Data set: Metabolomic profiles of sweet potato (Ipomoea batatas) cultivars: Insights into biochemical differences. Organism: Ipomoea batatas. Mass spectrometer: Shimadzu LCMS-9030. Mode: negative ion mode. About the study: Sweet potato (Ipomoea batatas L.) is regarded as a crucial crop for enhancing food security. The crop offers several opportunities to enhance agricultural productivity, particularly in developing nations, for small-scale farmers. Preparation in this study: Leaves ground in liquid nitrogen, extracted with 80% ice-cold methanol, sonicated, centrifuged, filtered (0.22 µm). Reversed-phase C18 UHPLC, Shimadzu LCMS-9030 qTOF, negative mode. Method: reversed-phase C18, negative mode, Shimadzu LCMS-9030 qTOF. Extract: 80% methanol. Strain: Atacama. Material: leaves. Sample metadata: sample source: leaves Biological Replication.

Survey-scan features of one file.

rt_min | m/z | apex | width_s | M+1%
6.07 | 530.2609 | 1.2e3 | 5 | -
6.09 | 499.2474 | 2.8e3 | 6 | -
6.10 | 497.2526 | 3.0e3 | 9 | 24
6.11 | 250.1450 | 3.4e3 | 6 | 21
6.14 | 355.1953 | 1.1e3 | 4 | -
6.15 | 394.2370 | 1.4e3 | 5 | -
6.18 | 558.3015 | 2.8e3 | 3 | 31
6.18 | 545.2980 | 1.9e3 | 3 | 36
6.18 | 722.2316 | 1.6e3 | 1 | -
6.18 | 535.2692 | 1.3e3 | 2 | -
6.19 | 771.2915 | 1.1e3 | 6 | -
6.19 | 721.2241 | 3.0e3 | 9 | -
6.19 | 733.2382 | 2.6e3 | 5 | -
6.19 | 539.2541 | 1.8e3 | 8 | -
6.19 | 863.3059 | 1.0e3 | 5 | -
6.19 | 527.2545 | 3.2e3 | 8 | 26
6.19 | 847.3134 | 1.8e3 | 6 | -
6.19 | 842.2676 | 1.2e3 | 2 | 79
6.20 | 713.1901 | 1.8e3 | 6 | -
6.20 | 722.4619 | 1.6e3 | 1 | -
6.20 | 711.1955 | 1.2e3 | 2 | 69
6.20 | 769.2969 | 1.1e3 | 4 | -
6.20 | 712.8372 | 1.1e3 | 2 | -
6.20 | 711.9404 | 9.8e2 | 2 | -
6.20 | 941.5198 | 3.2e3 | 6 | 59
6.20 | 724.0017 | 1.6e3 | 5 | -
6.20 | 734.2409 | 1.5e3 | 5 | -
6.20 | 712.2025 | 1.4e3 | 5 | -
6.20 | 920.3523 | 1.4e3 | 2 | -
6.20 | 721.0407 | 1.3e3 | 2 | -
6.20 | 675.5339 | 1.3e3 | 2 | -
6.20 | 721.7701 | 1.2e3 | 1 | -
6.20 | 826.3337 | 1.2e3 | 6 | -
6.20 | 766.2518 | 1.1e3 | 2 | -
6.21 | 724.2959 | 3.4e3 | 4 | -
6.21 | 805.3267 | 2.2e3 | 5 | -
6.21 | 776.2864 | 1.9e3 | 6 | -
6.21 | 716.2174 | 1.6e3 | 2 | -
6.21 | 765.3584 | 1.5e3 | 6 | 55
6.21 | 713.0980 | 1.4e3 | 4 | -
